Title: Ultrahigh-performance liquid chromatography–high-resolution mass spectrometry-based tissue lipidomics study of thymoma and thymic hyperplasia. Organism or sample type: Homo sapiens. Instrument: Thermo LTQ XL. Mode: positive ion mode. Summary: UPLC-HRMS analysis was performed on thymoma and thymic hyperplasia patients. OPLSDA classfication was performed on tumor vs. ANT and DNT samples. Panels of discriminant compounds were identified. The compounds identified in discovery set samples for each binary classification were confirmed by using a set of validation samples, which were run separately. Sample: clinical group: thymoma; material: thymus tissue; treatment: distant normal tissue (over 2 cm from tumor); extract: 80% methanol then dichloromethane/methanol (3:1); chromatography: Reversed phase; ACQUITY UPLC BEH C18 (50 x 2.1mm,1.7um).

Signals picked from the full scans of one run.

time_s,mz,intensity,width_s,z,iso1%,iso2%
629,749.612,5.9e4,19,1,13,-
629,746.659,1.4e4,12,-,-,-
629,829.675,1.3e4,32,1,48,-
629,186.653,7.6e3,22,-,-,-
629,746.681,7.2e3,16,-,-,-
629,747.553,5.9e3,20,-,-,-
630,720.621,1.8e4,19,1,19,-
630,720.558,1.7e4,21,-,-,-
630,721.623,9.3e3,14,-,-,-
630,812.536,7.8e3,34,-,-,-
630,720.632,6.7e3,19,1,53,-
631,720.547,7.5e3,12,-,-,-
632,196.805,1.0e4,5,-,-,-
632,122.096,6.9e3,63,-,-,-
633,862.570,8.7e3,20,1,53,17
633,273.493,8.4e3,25,-,-,-
633,636.544,6.2e3,13,-,-,-
633,746.477,6.0e3,10,1,44,-
633,746.492,5.8e3,13,-,-,-
633,746.726,5.8e3,12,-,-,-
634,864.643,3.1e4,21,1,57,18
634,746.648,1.9e4,17,-,-,-
634,768.584,1.5e4,20,1,49,-
634,688.199,9.5e3,8,-,-,-
635,746.708,6.8e3,19,-,-,-
636,746.669,1.6e4,13,1,43,-
636,746.541,1.3e4,18,1,43,-
636,720.651,6.2e3,18,-,-,-
638,754.571,6.6e4,15,1,41,9
638,747.583,1.4e4,5,-,-,-
638,796.655,9.1e3,14,1,40,-
638,797.654,5.9e3,9,-,-,-
639,747.652,8.5e3,18,-,-,-
640,784.583,4.7e4,16,1,44,-
640,811.665,1.0e4,21,1,56,17
641,780.587,1.6e4,16,1,48,14
641,502.290,7.8e3,13,1,27,-
641,746.554,7.3e3,9,-,-,-
641,196.804,7.0e3,8,-,-,-
642,796.597,1.4e4,7,-,-,-
642,790.534,5.6e3,12,-,-,-
643,196.806,8.1e3,6,-,-,-
644,584.522,1.0e4,17,1,31,-
646,746.634,1.4e4,7,-,-,-
646,196.799,8.3e3,22,-,-,-
647,524.538,3.6e4,15,1,32,6
648,714.600,1.1e4,25,1,67,-
649,612.553,1.9e4,20,1,44,-
649,569.595,8.0e3,15,1,36,-
650,686.569,8.2e3,39,-,-,-
650,850.655,6.7e3,15,-,-,-
651,104.070,2.3e4,84,-,-,-
651,796.587,9.5e3,31,1,44,18
652,773.576,6.9e3,16,-,-,-
654,848.650,6.2e4,15,1,41,-
654,779.574,1.1e4,19,-,-,-
659,838.606,6.8e3,10,-,-,-
660,778.571,2.6e4,16,-,-,-
661,702.541,8.0e4,16,1,31,6
663,550.553,4.0e4,15,1,29,-
663,595.611,1.1e4,16,1,32,-
665,622.610,7.9e3,16,1,51,-
667,141.113,1.2e4,61,-,-,-
667,732.551,1.0e4,18,-,-,-
668,728.556,1.5e4,24,1,45,11
668,144.101,1.1e4,64,-,-,-
671,250.955,4.4e4,63,-,-,-
671,437.343,1.2e4,69,-,-,-
672,116.106,1.2e4,63,-,-,-
672,151.096,7.9e3,34,-,-,-
672,157.133,5.6e3,15,-,-,-
673,113.070,5.8e3,40,-,-,-
674,145.169,7.6e4,90,-,-,-
675,143.154,9.0e3,34,-,-,-
676,615.493,7.9e3,15,1,40,-
677,196.800,6.2e3,15,-,-,-
678,530.345,1.6e4,61,-,-,-
679,324.216,2.4e4,49,1,16,-
679,100.111,2.0e4,65,-,-,-
679,103.122,1.8e4,57,-,-,-
679,139.122,1.2e4,52,-,-,-
682,168.122,9.1e3,74,-,-,-
683,436.341,6.6e4,64,-,-,-
683,874.664,2.0e4,17,1,49,19
683,109.075,6.0e3,36,-,-,-
684,704.556,1.3e4,22,1,50,12
684,688.605,1.1e4,22,-,-,-
685,104.106,2.0e4,55,-,-,-
685,734.602,7.1e3,20,-,-,-
686,114.091,7.5e3,70,-,-,-
690,754.572,1.7e4,19,-,-,-
692,150.112,7.6e3,9,-,-,-
694,780.587,1.3e4,15,1,54,-
695,755.575,8.4e3,16,1,34,-
696,784.581,8.5e3,17,-,-,-
698,762.557,8.4e3,14,1,41,-
700,763.570,6.8e3,20,-,-,-
700,548.536,6.1e3,9,-,-,-
701,611.606,4.0e4,15,1,35,7
703,788.504,9.0e3,24,-,-,-
703,762.657,8.1e3,18,-,-,-
704,198.683,6.7e3,17,-,-,-
705,864.644,5.1e4,19,1,59,15
705,798.588,3.0e4,16,1,16,-
705,788.715,1.0e4,22,1,49,-
705,283.741,9.8e3,43,-,-,-
705,788.516,9.6e3,22,-,-,-
705,817.637,8.6e3,18,-,-,-
705,660.554,6.8e3,12,-,-,-
706,196.801,1.1e4,11,-,-,-
707,788.553,1.6e4,9,1,52,-
707,788.534,9.4e3,8,-,-,-
707,788.703,8.6e3,10,1,58,31
708,788.469,5.7e3,13,3,98,-
709,788.568,2.1e4,9,1,31,-
709,789.583,2.0e4,22,1,30,-
709,788.693,1.4e4,23,-,-,-
709,788.526,1.3e4,18,-,-,-
709,788.724,1.1e4,6,-,-,-
709,788.781,6.0e3,29,1,39,-
709,198.690,5.9e3,27,-,-,-
710,810.595,2.2e4,23,1,51,-
710,788.543,1.8e4,7,-,-,-
710,196.799,1.3e4,12,-,-,-
710,788.417,5.7e3,16,3,117,-
710,823.645,5.6e3,20,-,-,-
710,788.819,5.6e3,19,1,66,-
711,792.624,1.3e4,17,-,-,-
711,197.156,1.1e4,24,2,17,-
712,904.581,1.2e4,27,1,53,-
713,833.645,1.6e4,16,1,67,-
713,972.567,5.7e3,17,-,-,-
714,839.630,1.6e4,19,-,-,-
714,822.632,1.4e4,17,1,53,-
714,273.493,8.3e3,17,-,-,-
714,812.723,7.0e3,13,-,-,-
714,202.919,6.6e3,21,-,-,-
714,198.685,6.1e3,25,-,-,-
714,197.407,5.8e3,22,-,-,-
715,788.652,5.1e4,17,1,51,14
715,788.579,4.2e4,21,-,-,-
715,788.665,2.3e4,16,1,33,31
715,881.628,2.1e4,22,1,58,-
715,812.704,1.6e4,15,1,32,-
715,812.627,1.5e4,13,1,24,-
715,788.674,1.4e4,26,1,54,26
715,789.667,1.2e4,17,1,29,-
715,788.706,9.3e3,16,1,56,-
716,811.740,7.7e3,19,-,-,-
716,789.698,6.6e3,9,-,-,-
717,734.603,1.4e4,18,-,-,-
717,770.567,1.4e4,16,-,-,-
717,811.616,1.2e4,14,-,-,-
718,788.476,5.6e3,27,-,-,-
720,592.564,7.8e3,18,1,34,-
721,636.554,3.5e4,19,1,36,7
721,663.637,6.8e3,17,1,64,-
721,811.561,6.5e3,17,1,50,-
721,970.714,6.2e3,18,-,-,-
721,735.607,6.0e3,21,-,-,-
722,618.579,1.2e4,18,-,-,-
723,811.745,5.7e3,12,-,-,-
724,798.633,2.2e4,23,1,44,-
725,664.585,3.7e4,15,1,37,-
727,662.569,2.1e4,15,1,35,-
728,890.658,8.9e3,20,-,-,-
728,196.802,7.6e3,5,-,-,-
728,778.571,6.0e3,17,-,-,-
729,690.600,2.5e4,16,1,38,12
730,689.652,8.3e3,16,1,43,-
732,644.595,1.5e4,17,1,38,-
735,196.799,6.0e3,18,-,-,-
737,145.169,7.3e4,6,-,-,-
737,850.663,5.9e3,27,-,-,-
738,113.107,5.4e4,167,-,-,-
738,824.649,3.1e4,20,1,41,12
739,840.644,3.6e4,30,1,46,13
740,145.169,7.7e4,8,-,-,-
740,837.680,1.5e4,31,1,46,14
741,136.061,7.5e3,75,-,-,-
749,144.101,1.3e4,85,-,-,-
750,267.982,1.0e4,131,-,-,-
750,126.054,7.9e3,101,-,-,-
750,318.299,6.0e3,61,-,-,-
753,111.091,4.2e4,56,1,6,-
753,130.085,1.9e4,148,-,-,-
754,145.169,7.9e4,10,1,5,-
754,115.122,4.2e4,45,-,-,-
754,139.122,1.4e4,81,-,-,-
754,186.043,1.1e4,119,-,-,-
754,720.550,7.9e3,16,-,-,-
754,212.149,7.0e3,87,-,-,-
755,130.158,2.5e4,133,-,-,-
755,150.112,1.0e4,55,-,-,-
755,123.091,5.9e3,35,-,-,-
756,100.111,2.1e4,131,-,-,-
757,167.012,8.7e3,115,-,-,-
758,822.596,1.1e4,21,1,59,21
758,610.621,1.1e4,17,-,-,-
758,773.585,1.1e4,22,1,26,-
